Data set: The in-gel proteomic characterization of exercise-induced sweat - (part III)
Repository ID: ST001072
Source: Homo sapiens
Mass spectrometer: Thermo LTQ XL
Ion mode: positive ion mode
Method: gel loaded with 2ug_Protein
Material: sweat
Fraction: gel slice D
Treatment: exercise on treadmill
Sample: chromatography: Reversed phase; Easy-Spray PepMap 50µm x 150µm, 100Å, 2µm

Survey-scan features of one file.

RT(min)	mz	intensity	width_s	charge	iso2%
14.20	601.897	3.7e3	196	-	-
14.20	354.894	3.4e3	75	-	-
14.33	416.900	1.4e4	249	-	-
14.33	628.856	5.7e3	112	-	-
14.33	593.156	4.9e3	295	-	-
14.33	906.753	3.1e3	45	-	-
14.33	430.871	2.7e3	60	-	-
14.45	766.800	9.2e3	30	-	-
14.45	556.919	4.9e3	69	-	-
14.45	610.873	4.3e3	45	-	-
14.45	664.853	3.3e3	112	-	-
14.45	602.875	3.2e3	99	-	-
14.58	696.414	1.2e4	99	1	-
14.58	570.879	7.3e3	114	-	-
14.58	417.032	5.0e3	203	-	-
14.58	927.869	3.7e3	72	-	-
14.58	365.903	2.5e3	60	-	-
14.70	738.770	4.9e3	67	-	-
14.70	714.934	3.4e3	62	-	-
14.82	399.873	5.0e3	204	-	-
14.82	713.820	4.5e3	84	-	-
14.82	480.892	4.4e3	173	-	-
14.82	530.834	4.3e3	69	-	-
14.82	680.828	3.9e3	62	-	-
14.82	565.923	3.2e3	84	-	-
14.95	653.818	3.9e3	69	-	-
15.07	406.936	3.2e3	39	-	-
15.20	972.732	1.4e4	47	-	-
15.20	828.928	7.3e3	323	-	-
15.20	491.924	6.4e3	294	-	-
15.20	572.941	5.9e3	189	-	-
15.20	452.863	4.8e3	159	-	-
15.20	658.799	3.0e3	39	-	-
15.28	411.945	7.5e3	286	-	-
15.28	440.910	3.5e3	122	-	-
15.28	428.994	3.4e3	54	-	-
15.36	548.896	4.8e3	39	-	-
15.36	883.803	3.6e3	102	-	-
15.36	658.838	3.3e3	62	-	-
15.36	419.940	2.9e3	91	-	-
15.36	439.535	2.3e3	61	-	-
15.48	421.002	1.3e4	233	-	-
15.48	692.952	7.7e3	166	-	-
15.48	470.982	3.4e3	107	-	-
15.48	736.799	3.3e3	84	-	-
15.48	461.849	2.5e3	42	-	-
15.73	628.858	3.4e3	59	-	-
15.85	593.264	5.9e3	107	-	-
15.85	372.318	4.4e3	352	-	-
15.85	718.304	3.1e3	45	-	-
15.85	432.085	2.3e3	76	-	-
15.97	579.123	4.0e3	75	-	-
15.97	434.882	3.8e3	144	-	-
15.97	368.984	3.6e3	76	-	-
15.97	390.926	3.4e3	142	-	-
16.10	556.976	9.4e3	181	-	-
16.10	473.271	6.1e3	144	-	-
16.10	758.451	5.0e3	159	-	-
16.10	598.850	4.5e3	99	-	-
16.10	695.266	3.8e3	165	-	-
16.10	599.277	3.8e3	45	-	-
16.22	839.422	9.4e3	135	-	-
16.22	689.251	8.7e3	135	-	-
16.22	681.362	4.9e3	94	-	-
16.22	610.872	3.0e3	45	-	-
16.22	616.834	2.9e3	64	-	-
16.35	817.440	1.7e4	142	-	-
16.35	803.244	1.2e4	142	-	-
16.35	809.261	9.0e3	120	1	-
16.35	597.321	5.5e3	113	-	-
16.35	705.223	5.2e3	135	-	-
16.35	734.843	3.9e3	75	-	-
16.35	539.317	3.3e3	158	-	-
16.35	426.929	2.1e3	67	-	-
16.47	667.269	2.7e4	166	-	-
16.47	767.272	7.9e3	143	-	-
16.47	569.248	6.9e3	174	-	-
16.47	445.946	6.3e3	75	-	-
16.47	670.802	4.9e3	158	-	-
16.60	680.358	1.4e4	135	-	-
16.60	939.218	7.8e3	135	-	-
16.60	560.295	7.1e3	112	-	-
16.60	655.281	4.7e3	182	-	-
16.60	541.249	4.3e3	152	-	-
16.60	1075.192	3.4e3	75	-	-
16.60	367.208	2.2e3	60	-	-
16.73	658.376	1.6e4	189	1	-
16.73	553.275	1.2e4	166	-	-
16.73	945.236	5.2e3	53	-	-
16.73	890.386	4.7e3	60	-	-
16.73	559.937	4.6e3	176	-	-
16.73	409.224	4.1e3	75	-	-
16.73	358.065	3.7e3	273	-	-
16.73	412.909	2.7e3	38	-	-
16.85	818.445	7.4e3	97	-	-
16.85	385.219	5.6e3	174	-	-
16.85	474.254	4.6e3	90	-	-
16.85	689.357	4.5e3	181	-	-
16.85	613.249	4.2e3	106	-	-
16.85	704.356	3.4e3	105	-	-
16.85	546.857	2.2e3	53	-	-
16.97	559.293	2.8e4	142	-	-
16.97	538.314	2.5e4	142	-	-
16.97	673.286	2.3e4	181	1	-
16.97	670.301	9.9e3	83	-	-
16.97	617.264	6.2e3	160	-	-
16.97	464.966	3.5e3	122	-	-
16.97	496.879	3.4e3	90	-	-
17.10	478.276	9.1e3	199	-	-
17.10	668.272	6.8e3	127	-	-
17.10	797.353	5.3e3	127	-	-
17.10	750.388	4.9e3	152	-	-
17.10	495.220	4.5e3	150	-	-
17.10	605.288	3.7e3	60	-	-
17.10	403.248	3.4e3	114	-	-
17.10	368.984	3.1e3	107	-	-
17.10	508.250	3.0e3	145	-	-
17.10	579.901	2.8e3	67	-	-
17.22	473.238	6.0e3	129	-	-
17.22	683.241	4.6e3	52	-	-
17.22	692.344	4.0e3	159	-	-
17.22	520.138	3.7e3	347	-	-
17.22	475.877	3.4e3	83	-	-
17.35	366.139	9.9e3	53	-	-
17.35	820.603	7.3e3	37	-	-
17.35	1093.806	6.7e3	23	-	-
17.35	546.754	5.6e3	98	-	-
17.35	1275.067	4.3e3	53	-	-
17.35	679.387	3.8e3	92	-	-
17.35	695.331	3.5e3	143	-	-
17.35	432.011	2.4e3	60	-	-
17.48	595.283	1.6e4	214	-	-
17.48	385.913	5.3e3	394	-	-
17.48	1148.159	5.1e3	37	-	-
17.48	616.270	3.8e3	60	-	-
17.48	432.084	3.3e3	61	-	-
17.48	694.244	3.1e3	114	-	-
17.48	496.843	3.0e3	52	-	-
17.60	695.369	4.7e3	100	-	-
17.60	500.258	4.0e3	99	-	-
17.60	517.308	3.8e3	69	-	-
17.60	547.843	3.7e3	130	-	-
17.60	462.971	2.8e3	107	-	-
17.72	575.338	9.2e3	159	-	-
17.72	580.253	4.3e3	135	-	-
17.72	480.892	4.0e3	115	-	-
17.72	521.307	3.6e3	146	-	-
17.85	539.784	2.5e4	30	2	-
17.85	550.776	6.0e3	30	-	-
17.85	1078.561	4.5e3	70	-	-
17.85	746.422	3.9e3	108	-	-
17.85	684.403	3.1e3	83	-	-
17.85	796.330	2.9e3	61	-	-
17.85	525.937	2.6e3	100	-	-
17.97	434.202	1.7e4	39	-	-
17.97	403.229	1.1e4	38	-	-
17.97	726.362	3.6e3	93	-	-
17.97	443.967	3.1e3	138	-	-
17.97	479.280	2.8e3	61	-	-
18.10	651.304	8.6e3	61	-	-
18.10	361.183	2.7e3	100	-	-
18.10	906.466	2.4e3	55	-	-
18.23	673.387	1.0e4	154	-	-
18.23	656.408	3.5e3	47	-	-
18.23	488.882	2.3e3	140	-	-
18.36	493.887	7.3e3	393	-	-
18.36	369.941	4.4e3	258	-	-
18.36	379.916	2.2e3	68	-	-
18.49	618.267	3.6e4	47	2	-
18.49	698.369	4.9e3	63	-	-
18.49	1235.527	4.2e3	70	-	-
18.49	596.287	3.9e3	198	-	-
18.49	1001.427	3.5e3	70	-	-
18.62	629.257	9.6e3	39	-	-
18.62	870.855	6.1e3	31	-	-
18.62	677.390	4.7e3	70	-	-
18.62	603.370	1.9e3	55	-	-
18.76	483.933	3.8e3	147	-	-
18.76	452.862	3.0e3	199	-	-
18.88	436.889	2.4e4	70	-	-
18.88	704.381	7.5e3	139	1	-
18.88	477.916	6.4e3	250	-	-
18.88	594.156	1.9e3	86	-	-
19.01	564.850	9.4e3	31	-	-
19.01	857.337	7.3e3	246	-	-
19.01	393.297	3.4e3	109	-	-
19.01	358.874	3.0e3	139	-	-
19.01	459.933	3.0e3	55	-	-
19.01	446.928	2.5e3	185	-	-
19.01	521.133	2.0e3	77	-	-
19.14	576.258	9.6e3	54	-	-
19.14	601.365	8.1e3	170	-	-
19.14	614.398	5.0e3	46	-	-
19.14	403.903	3.4e3	229	-	-
19.14	434.881	3.0e3	155	-	-
19.14	741.194	2.8e3	62	-	-
19.27	587.249	3.5e3	62	-	-
19.40	775.844	8.2e3	31	-	-
19.53	831.885	1.2e4	23	-	-
19.53	554.925	7.8e3	31	-	-
19.53	858.340	3.0e3	116	-	-
19.53	448.114	1.4e3	78	-	-
19.65	674.391	3.0e3	132	-	-
19.65	731.331	2.1e3	46	-	-
19.65	889.231	2.1e3	46	-	-
19.91	864.481	3.2e4	39	1	14
19.91	652.328	1.6e4	46	-	-
19.91	432.744	1.6e4	39	2	-
19.91	751.397	1.3e4	46	1	-
19.91	390.198	7.3e3	39	-	-
20.04	639.824	2.5e4	31	-	-
20.04	717.333	2.2e3	39	-	-
20.17	417.032	4.6e3	396	-	-
20.17	493.239	4.3e3	69	-	-
20.17	853.118	3.4e3	46	-	-
20.30	818.404	6.2e3	46	-	-
20.30	569.751	4.5e3	38	-	-
20.30	812.606	4.3e3	31	-	-
20.30	961.763	4.3e3	46	-	-
20.43	473.225	2.9e4	38	3	-
20.43	709.333	2.4e4	38	2	-
20.43	571.261	2.2e4	31	2	-
20.43	702.351	1.5e4	38	-	-
20.43	839.411	6.0e3	46	-	-
20.43	492.747	4.6e3	38	-	-
20.43	984.486	4.1e3	38	-	-
20.43	720.828	3.8e3	54	-	-
20.56	627.805	7.9e3	31	2	-
20.68	596.957	5.7e3	212	-	-
20.68	709.978	4.9e3	167	-	-
20.68	838.931	3.2e3	122	-	-
20.68	432.084	2.6e3	115	-	-
20.81	531.092	4.4e3	138	-	-
20.93	616.962	1.7e4	174	-	-
20.93	691.844	8.0e3	54	2	-
20.93	637.920	3.7e3	38	-	-
21.06	402.245	2.1e4	61	-	-
21.06	681.347	6.4e3	46	-	-
21.06	646.922	3.5e3	53	-	-
21.19	845.446	3.9e4	39	-	-
21.19	590.324	3.0e4	31	-	-
21.19	724.937	1.6e4	113	-	-
21.19	489.277	1.4e4	53	-	-
21.19	504.752	1.2e4	31	-	-
21.19	626.917	1.1e4	150	-	-
21.19	532.936	1.1e4	158	-	-
21.19	610.950	9.4e3	143	-	-
21.19	1008.497	9.2e3	38	-	-
21.19	657.975	8.6e3	173	-	-
21.19	468.001	7.3e3	219	-	-
21.19	563.005	7.2e3	158	-	-
21.19	844.948	7.2e3	152	-	-
21.19	938.995	6.1e3	46	-	-
21.19	477.975	5.9e3	143	-	-
21.19	598.956	5.8e3	166	-	-
21.19	1131.019	5.8e3	143	-	-
21.19	377.943	5.3e3	227	-	-
21.19	554.936	5.2e3	83	-	-
21.19	485.028	4.9e3	166	-	-
21.19	416.261	3.9e3	46	-	-
21.19	506.049	3.9e3	38	-	-
21.31	379.711	3.6e4	39	-	-
21.31	661.361	3.5e4	39	-	-
21.31	722.323	3.1e4	53	-	-
21.31	554.274	2.8e4	38	-	-
21.31	708.973	2.5e4	151	-	-
21.31	841.342	2.4e4	181	-	-
21.31	677.361	2.3e4	68	1	-
21.31	460.008	2.2e4	196	-	-
21.31	437.053	2.1e4	181	-	-
21.31	462.084	2.0e4	150	-	-
21.31	427.005	1.7e4	189	-	-
21.31	630.956	1.5e4	212	-	-
21.31	556.759	8.9e3	60	-	-
21.31	745.379	8.7e3	31	-	-
21.31	562.984	8.3e3	143	-	-
21.31	1108.544	6.7e3	53	-	-
21.31	417.246	5.2e3	166	-	-
21.31	444.073	5.1e3	136	-	-
21.31	462.004	4.7e3	68	-	-
21.31	689.328	3.8e3	54	-	-
21.44	819.383	3.5e4	38	-	-
21.44	579.015	2.3e4	166	1	19
21.44	974.489	1.3e4	45	-	-
21.44	487.747	1.2e4	30	-	-
21.44	534.277	8.9e3	38	-	-
21.44	457.056	8.6e3	158	-	-
21.44	509.948	8.0e3	143	-	-
21.44	414.234	7.1e3	38	-	-
21.57	459.034	3.0e4	189	-	-
21.57	795.321	2.6e4	46	-	-
21.57	574.000	1.7e4	181	-	-
21.57	557.020	9.1e3	150	-	-
21.57	866.064	8.5e3	136	-	-
21.57	507.963	8.2e3	189	-	-
21.57	514.296	7.1e3	83	-	-
21.57	462.997	7.0e3	158	-	-
21.57	604.973	6.7e3	181	-	-
21.57	813.110	6.3e3	38	-	-
21.57	474.999	5.9e3	114	-	-
21.57	461.030	5.8e3	91	-	-
21.57	539.784	5.7e3	227	-	-
21.57	405.223	5.3e3	52	-	-
21.57	862.128	5.1e3	98	-	-
21.57	503.971	4.9e3	143	-	-
21.57	486.971	4.5e3	105	-	-
21.57	857.104	4.2e3	67	-	-
21.70	484.066	3.7e4	113	-	-
21.70	469.975	2.8e4	204	-	-
21.70	574.992	2.0e4	166	-	-
21.70	508.986	1.7e4	219	-	-
21.70	906.034	1.2e4	120	-	-
21.70	903.015	1.2e4	120	-	-
21.70	708.138	1.1e4	105	-	-
21.70	556.968	8.4e3	181	-	-
21.70	521.281	7.3e3	45	-	-
21.70	876.451	6.8e3	52	-	-
21.70	466.971	6.6e3	143	-	-
21.70	448.015	6.3e3	166	-	-
21.70	730.955	5.4e3	174	-	-
21.70	638.944	4.3e3	120	-	-
21.82	500.998	2.4e4	181	-	-
21.82	594.980	2.0e4	181	1	-
21.82	404.032	1.7e4	159	-	-
21.82	447.030	1.5e4	166	-	-
21.82	1129.023	1.2e4	98	-	-
21.82	468.993	1.2e4	189	-	-
21.82	867.059	1.1e4	105	-	-
21.82	1278.187	1.1e4	90	1	-
21.82	516.962	1.0e4	204	-	-
21.82	1053.005	8.4e3	128	-	-
21.82	582.992	8.1e3	189	-	-
21.82	517.933	7.8e3	173	-	-
21.82	943.978	7.1e3	135	-	-
21.82	710.949	6.8e3	83	-	-
21.82	543.981	3.9e3	59	-	-
21.94	842.112	3.7e4	136	-	-
21.94	403.048	2.9e4	151	-	-
21.94	461.000	2.8e4	189	-	-
21.94	485.981	2.5e4	159	-	-
21.94	865.059	2.3e4	136	-	-
21.94	467.970	1.8e4	174	-	-
21.94	496.960	1.4e4	189	-	-
21.94	999.067	1.1e4	128	1	-
21.94	472.982	9.5e3	204	-	-
21.94	632.950	8.1e3	135	-	-
21.94	500.225	7.8e3	60	-	-
21.94	939.085	7.3e3	135	-	-
21.94	491.958	7.0e3	189	-	-
21.94	523.927	6.5e3	151	-	-
21.94	471.971	5.9e3	143	-	-
21.94	740.910	5.6e3	144	-	-
21.94	507.009	5.5e3	135	-	-
21.94	439.048	5.1e3	106	-	-
21.94	435.074	5.0e3	105	-	-
21.94	896.016	4.9e3	67	-	-
21.94	486.061	4.9e3	181	-	-
21.94	490.974	4.8e3	105	-	-
21.94	579.958	4.8e3	158	-	-
21.94	712.948	4.5e3	90	-	-
21.94	948.069	4.4e3	90	-	-
21.94	977.025	4.0e3	120	-	-
21.94	372.318	3.2e3	45	-	-
22.06	915.032	2.8e4	136	1	85
22.06	438.085	2.2e4	136	-	-
22.06	464.974	2.2e4	181	-	-
22.06	488.980	2.0e4	204	-	-
22.06	495.951	1.5e4	204	-	-
22.06	894.020	1.4e4	120	-	-
22.06	921.050	1.3e4	128	-	-
22.06	942.052	1.2e4	90	1	-
22.06	489.952	9.8e3	89	-	-
22.06	488.007	8.5e3	204	-	-
22.06	531.928	7.8e3	189	-	-
22.06	482.974	7.4e3	189	-	-
22.06	929.038	6.7e3	136	-	-
22.06	1031.000	6.6e3	90	-	-
22.06	480.969	6.6e3	158	-	-
22.06	625.909	6.0e3	135	-	-
22.06	952.986	6.0e3	90	-	-
22.06	498.971	5.3e3	82	-	-
22.06	538.892	5.1e3	120	-	-
22.06	931.965	4.9e3	75	-	-
22.06	421.038	4.9e3	83	-	-
22.06	983.042	4.9e3	74	-	-
22.06	1000.010	4.7e3	44	-	-
22.06	504.963	4.1e3	97	-	-
22.06	604.091	3.3e3	67	-	-
22.06	429.001	3.2e3	60	-	-
22.19	502.969	2.7e4	204	-	-
22.19	496.977	1.9e4	174	-	-
22.19	522.000	1.9e4	174	-	-
22.19	895.027	1.7e4	112	1	42
22.19	907.059	1.6e4	143	1	-
22.19	502.994	1.2e4	174	-	-
22.19	489.000	1.1e4	181	-	-
22.19	1051.008	1.0e4	105	-	-
22.19	931.004	9.3e3	128	-	-
22.19	919.028	7.8e3	135	-	-
22.19	522.950	7.0e3	120	-	-
